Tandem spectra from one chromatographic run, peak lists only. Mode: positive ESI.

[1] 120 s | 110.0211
large, 10-100% at m/z 78.001,81.996,87.005,95.918,95.986,96.009,99.013,99.947,105.015.

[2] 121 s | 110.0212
large, 10-100% at m/z 77.003,87.006,88.022,96.010,99.947,100.026.

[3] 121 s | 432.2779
large, 10-100% at m/z 89.061,133.088,143.090,231.084,235.086,269.054,415.254,416.259,430.721,432.284.

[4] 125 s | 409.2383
large, 10-100% at m/z 110.071,120.083,209.102,217.140,409.239.
small, 0-10% at m/z 129.102,245.130,261.161,304.174,322.189.

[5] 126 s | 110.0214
large, 10-100% at m/z 77.999,82.996,87.006,95.012,96.010,99.013,105.015.
small, 0-10% at m/z 98.014,99.952.

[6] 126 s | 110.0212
large, 10-100% at m/z 82.998,86.008,87.006,90.950,96.010,99.015,103.991.
small, 0-10% at m/z 87.074,91.059,100.941.

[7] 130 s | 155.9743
large, 10-100% at m/z 90.949,113.962,126.038,126.972,127.985,131.948,132.959,150.968,153.062,155.977.

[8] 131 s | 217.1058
large, 10-100% at m/z 79.002,195.003,217.105.
small, 0-10% at m/z 133.927,150.965,163.991,166.943,174.988,177.008,187.009.

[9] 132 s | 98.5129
large, 10-100% at m/z 87.003,96.013.
small, 0-10% at m/z 86.005.

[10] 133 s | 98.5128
large, 10-100% at m/z 86.011,87.005,96.011.

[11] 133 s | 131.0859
large, 10-100% at m/z 86.097,113.961,131.085.
small, 0-10% at m/z 121.023.

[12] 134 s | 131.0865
large, 10-100% at m/z 84.089,89.942,90.949,101.020,116.064,128.029,129.052,131.087.
small, 0-10% at m/z 86.098,111.966.

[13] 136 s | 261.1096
large, 10-100% at m/z 135.000,158.014,213.040,238.964,261.110.
small, 0-10% at m/z 116.985,177.006,195.019,195.112,241.102.

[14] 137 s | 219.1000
large, 10-100% at m/z 219.098.
small, 0-10% at m/z 98.993,131.004,134.956,157.071,165.098,175.987,201.107,201.990,212.988.

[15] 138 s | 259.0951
large, 10-100% at m/z 134.108,164.962,179.112,195.027,197.113,208.019,219.099,235.991,237.109,238.119.

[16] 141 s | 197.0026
large, 10-100% at m/z 93.074,132.962,150.970,151.973,155.973,161.098,170.067,173.985,177.053,195.053.

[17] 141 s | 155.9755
large, 10-100% at m/z 74.940,101.058,111.984,114.961,131.969,132.958,149.984,150.970,154.057,155.972.

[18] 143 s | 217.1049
large, 10-100% at m/z 85.102,158.015,173.987,217.106.
small, 0-10% at m/z 151.112,153.074,155.977,177.008,191.989,215.242.

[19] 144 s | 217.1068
large, 10-100% at m/z 150.970,151.063,151.936,174.961,187.060,192.979,195.022,199.150,217.105.
small, 0-10% at m/z 184.098.

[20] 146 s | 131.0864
large, 10-100% at m/z 86.094,131.085.
small, 0-10% at m/z 91.056,99.021,102.089,110.023,113.973,116.061,119.014,128.069.

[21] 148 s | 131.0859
large, 10-100% at m/z 116.061,131.085.
small, 0-10% at m/z 78.997,86.097,90.056,90.946,91.052,106.961,112.051,118.923.

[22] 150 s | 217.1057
large, 10-100% at m/z 99.080,134.999,138.991,142.093,155.976,157.099,161.096,174.987,187.080,193.990.

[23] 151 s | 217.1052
large, 10-100% at m/z 151.939,173.985,174.970,181.079,191.992,217.107.
small, 0-10% at m/z 128.076,145.979,155.973,158.946.

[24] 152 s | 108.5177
large, 10-100% at m/z 87.001,90.950,96.011.

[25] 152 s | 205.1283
large, 10-100% at m/z 149.963,178.118,205.131.
small, 0-10% at m/z 135.972,165.021,171.043,174.083,181.122,185.070,187.110.

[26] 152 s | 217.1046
large, 10-100% at m/z 98.978,105.074,116.049,132.960,148.086,156.980,173.983,176.151,195.021,217.105.

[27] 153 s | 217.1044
large, 10-100% at m/z 155.979,173.985,217.104.
small, 0-10% at m/z 146.993,151.941,168.982,169.069,172.940,174.993,186.141.

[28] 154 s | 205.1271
large, 10-100% at m/z 84.092,159.997,181.000,205.128.
small, 0-10% at m/z 105.020,147.000,163.003,163.119,187.110.

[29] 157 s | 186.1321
large, 10-100% at m/z 119.048,159.115,161.968,162.968,163.004,163.115,164.031,170.017,176.021,181.125.

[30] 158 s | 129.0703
large, 10-100% at m/z 129.071.
small, 0-10% at m/z 92.740.

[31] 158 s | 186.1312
large, 10-100% at m/z 89.046,127.095,160.085,163.116,164.116,165.058,186.130.
small, 0-10% at m/z 113.964,121.034,157.054.

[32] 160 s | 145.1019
large, 10-100% at m/z 100.113,101.987,104.032,117.069,145.102.
small, 0-10% at m/z 115.053.

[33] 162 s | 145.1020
large, 10-100% at m/z 115.057,117.069,121.969,145.103.
small, 0-10% at m/z 85.029,104.044,117.979,118.076,130.082,143.081.

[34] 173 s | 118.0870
large, 10-100% at m/z 117.069,117.965,118.087.
small, 0-10% at m/z 116.970.

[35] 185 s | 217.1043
large, 10-100% at m/z 115.962,132.962,134.995,149.011,179.033,191.994,217.105.
small, 0-10% at m/z 131.005,155.971,192.989.

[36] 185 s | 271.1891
large, 10-100% at m/z 117.070,223.988,252.169,253.181,255.155,262.993,271.189.
small, 0-10% at m/z 115.961,148.110,224.043.

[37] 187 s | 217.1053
large, 10-100% at m/z 151.939,175.123,217.105.
small, 0-10% at m/z 135.116,139.057,155.979,169.953,176.000,177.013,211.007.

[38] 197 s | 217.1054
large, 10-100% at m/z 215.083,217.103.
small, 0-10% at m/z 116.015,134.956,135.926,137.133,170.908,191.087,198.966,210.990.

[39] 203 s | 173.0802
large, 10-100% at m/z 105.950,131.002,131.922,150.021,162.095,173.081.
small, 0-10% at m/z 89.940,126.973,153.964,154.969.

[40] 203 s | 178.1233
large, 10-100% at m/z 119.050,155.974,178.124.
small, 0-10% at m/z 106.926,131.005,136.969,159.963,166.076,167.023,169.978.

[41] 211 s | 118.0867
large, 10-100% at m/z 118.086.
small, 0-10% at m/z 115.056.

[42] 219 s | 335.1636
large, 10-100% at m/z 162.904,269.992,288.895,310.910,335.166.
small, 0-10% at m/z 121.079,152.032,194.846,228.999,235.026.

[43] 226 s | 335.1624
large, 10-100% at m/z 335.159.
small, 0-10% at m/z 81.072,131.005,192.910,234.919,244.890,260.830,287.889,304.122,309.689.

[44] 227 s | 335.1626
large, 10-100% at m/z 187.029,196.013,279.235,335.162.
small, 0-10% at m/z 163.938,196.917,291.916,301.945,305.086,333.148.

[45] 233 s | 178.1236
large, 10-100% at m/z 155.973,178.124.
small, 0-10% at m/z 85.962,126.967,135.927,142.964,147.083,149.013,150.021,159.961.

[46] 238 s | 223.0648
large, 10-100% at m/z 119.045,155.977,159.948,164.952,178.115,198.975,207.034,208.031,209.013,223.067.

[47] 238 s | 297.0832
large, 10-100% at m/z 138.028,167.082,171.078,225.048,228.918,233.908,248.986,263.057,283.031,284.029.

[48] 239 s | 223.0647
large, 10-100% at m/z 149.133,164.048,207.032,209.013,223.064.
small, 0-10% at m/z 186.968,191.006,194.926,201.866,214.991.

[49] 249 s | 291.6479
large, 10-100% at m/z 104.109,118.921,163.115,167.047,184.076,196.862,227.961,275.926,283.142,290.138.

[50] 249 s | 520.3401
large, 10-100% at m/z 184.073,300.087,317.899,320.135,416.849,477.137,491.112,492.591,503.145,507.482.

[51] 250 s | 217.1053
large, 10-100% at m/z 116.971,132.958,133.932,155.980,205.167,217.106.
small, 0-10% at m/z 131.083,149.019,194.109,194.982.

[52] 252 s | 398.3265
large, 10-100% at m/z 85.030,210.968,379.317,398.330.
small, 0-10% at m/z 131.084,145.060,189.126,304.970,336.120,392.003.

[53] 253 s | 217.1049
large, 10-100% at m/z 133.932,173.986,174.957,217.107.
small, 0-10% at m/z 132.957,135.931,140.894,174.901,183.029,195.989.

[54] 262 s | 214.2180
large, 10-100% at m/z 102.093,131.930,133.969,149.938,174.956,190.991,197.115,207.108,210.932,214.218.

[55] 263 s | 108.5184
large, 10-100% at m/z 87.000,96.007,98.016.

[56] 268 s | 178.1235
large, 10-100% at m/z 91.056,119.050,120.054,135.921,149.056,153.936,154.941,159.978,178.125.
small, 0-10% at m/z 155.980.

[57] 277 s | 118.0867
large, 10-100% at m/z 94.946,118.088.
small, 0-10% at m/z 90.092,91.054,115.014.

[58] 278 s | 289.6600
large, 10-100% at m/z 117.112,181.025,240.101,256.002,259.007,259.955,266.112,266.939,270.967,285.752.

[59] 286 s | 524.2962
large, 10-100% at m/z 88.041,104.109,106.051,173.020,184.074,339.289,340.294,506.292,507.288,522.355.

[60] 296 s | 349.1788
large, 10-100% at m/z 281.830,294.956,349.175.
small, 0-10% at m/z 186.144,186.938,202.938,244.154,286.356,327.085,342.910.

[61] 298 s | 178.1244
large, 10-100% at m/z 135.928,178.123.
small, 0-10% at m/z 118.943,138.964,152.983,153.937,153.980,155.973,163.059,171.939.

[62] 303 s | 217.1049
large, 10-100% at m/z 133.932,217.105.
small, 0-10% at m/z 116.005,135.925,153.013,174.947,175.965,176.994,192.964,194.986.

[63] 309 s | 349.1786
large, 10-100% at m/z 163.028,203.079,231.869,277.920,300.099,327.122,349.179.
small, 0-10% at m/z 134.040,230.877,274.824.

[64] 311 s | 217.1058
large, 10-100% at m/z 217.105.
small, 0-10% at m/z 121.063,137.923,161.094,174.056,192.008,192.912,192.994,210.986.

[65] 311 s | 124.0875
large, 10-100% at m/z 116.973,124.086.

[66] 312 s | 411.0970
large, 10-100% at m/z 225.059,263.975,392.005,409.231,411.095.
small, 0-10% at m/z 204.081,209.089,277.842,333.975,373.167.

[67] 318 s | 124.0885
large, 10-100% at m/z 84.960,97.064,113.965,115.964,124.088.

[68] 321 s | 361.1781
large, 10-100% at m/z 152.063,167.026,310.048,314.987,331.171,352.230,361.180.
small, 0-10% at m/z 208.023,251.049,329.888.

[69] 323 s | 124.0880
large, 10-100% at m/z 78.035,83.061,84.958,114.031,115.961,124.089.

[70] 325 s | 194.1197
large, 10-100% at m/z 135.044,157.014,194.121.
small, 0-10% at m/z 119.962,128.963,145.967,151.061,153.975,162.001,166.981.

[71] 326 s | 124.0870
large, 10-100% at m/z 123.056,124.056,124.090.
small, 0-10% at m/z 123.964.

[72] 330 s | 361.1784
large, 10-100% at m/z 235.885,361.175.
small, 0-10% at m/z 120.080,152.055,193.126,218.906,272.796,350.852,353.863,359.248.

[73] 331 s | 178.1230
large, 10-100% at m/z 93.053,119.050,155.967,178.125.
small, 0-10% at m/z 112.993,135.946,136.930,153.978,154.033,155.925.

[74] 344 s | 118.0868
large, 10-100% at m/z 118.086.
small, 0-10% at m/z 94.946.

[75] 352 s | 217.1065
large, 10-100% at m/z 156.116,189.107,193.990,199.131,204.107,213.939,217.106.
small, 0-10% at m/z 133.960,172.064,175.990.

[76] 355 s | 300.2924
large, 10-100% at m/z 105.080,234.191,283.173,300.291.
small, 0-10% at m/z 186.941,235.932,264.968,275.244,277.085,298.241.

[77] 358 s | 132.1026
large, 10-100% at m/z 86.098,97.010,116.992,132.103.
small, 0-10% at m/z 91.040,100.014,110.027,113.960,115.962,120.027.

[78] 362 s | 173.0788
large, 10-100% at m/z 97.991,115.037,149.956,154.967,168.976,173.076.
small, 0-10% at m/z 129.064,149.985,155.974,167.973.

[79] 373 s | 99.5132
large, 10-100% at m/z 87.007,88.006,97.011,98.000.

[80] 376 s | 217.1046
large, 10-100% at m/z 131.972,153.076,176.032,176.073,217.102.
small, 0-10% at m/z 92.898,131.001,133.927,189.161,195.026.

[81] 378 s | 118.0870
large, 10-100% at m/z 76.936,118.087.

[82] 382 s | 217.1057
large, 10-100% at m/z 156.988,157.009,192.969,217.104.
small, 0-10% at m/z 131.000,139.026,153.941,184.123,195.024.

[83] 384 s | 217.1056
large, 10-100% at m/z 173.986,195.969,213.145,217.108.
small, 0-10% at m/z 135.928,142.016,176.948,177.008,210.916,211.012.

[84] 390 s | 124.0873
large, 10-100% at m/z 123.056,123.092,124.039,124.059,124.089.

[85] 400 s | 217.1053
large, 10-100% at m/z 133.930,217.105.
small, 0-10% at m/z 121.100,151.941,153.934,170.980,192.957,194.985,199.099,204.885.

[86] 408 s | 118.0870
large, 10-100% at m/z 118.088.
small, 0-10% at m/z 92.951,108.954.

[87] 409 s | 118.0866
large, 10-100% at m/z 117.069,117.959,118.087.
small, 0-10% at m/z 118.122.

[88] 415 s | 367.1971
large, 10-100% at m/z 249.091,365.136,367.196.
small, 0-10% at m/z 164.053,171.034,180.046,223.100,314.201,322.219,324.852.

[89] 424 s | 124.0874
large, 10-100% at m/z 115.963,124.087.

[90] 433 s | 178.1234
large, 10-100% at m/z 119.047,178.124.
small, 0-10% at m/z 144.088,153.984,159.140,161.073.

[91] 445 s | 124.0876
large, 10-100% at m/z 101.941,124.089.

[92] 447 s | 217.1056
large, 10-100% at m/z 99.041,100.992,128.077,133.928,152.944,171.960,174.958,181.005,194.983,210.990.

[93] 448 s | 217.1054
large, 10-100% at m/z 151.944,192.973,217.107.
small, 0-10% at m/z 80.948,118.945,135.932,174.980,194.981,195.939,201.080.

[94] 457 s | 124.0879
large, 10-100% at m/z 124.086.
small, 0-10% at m/z 115.964.

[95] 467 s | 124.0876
large, 10-100% at m/z 124.088.
small, 0-10% at m/z 83.061.

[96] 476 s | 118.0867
large, 10-100% at m/z 117.960,118.088.
small, 0-10% at m/z 116.974,117.068,118.123.

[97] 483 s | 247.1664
large, 10-100% at m/z 124.087,133.971,203.138,212.875,221.134,247.169.
small, 0-10% at m/z 190.132,206.021,215.149.

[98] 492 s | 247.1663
large, 10-100% at m/z 124.087,203.139,212.147,221.152,247.168.
small, 0-10% at m/z 107.969,125.088,165.111,187.004,222.148.

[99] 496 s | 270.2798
large, 10-100% at m/z 91.052,115.963,153.958,270.283.
small, 0-10% at m/z 123.080,125.086.

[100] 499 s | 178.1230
large, 10-100% at m/z 119.050,178.124.
small, 0-10% at m/z 91.041,127.008.

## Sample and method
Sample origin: Mus musculus
MS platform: maXis
Title: CalTech murine model autism study
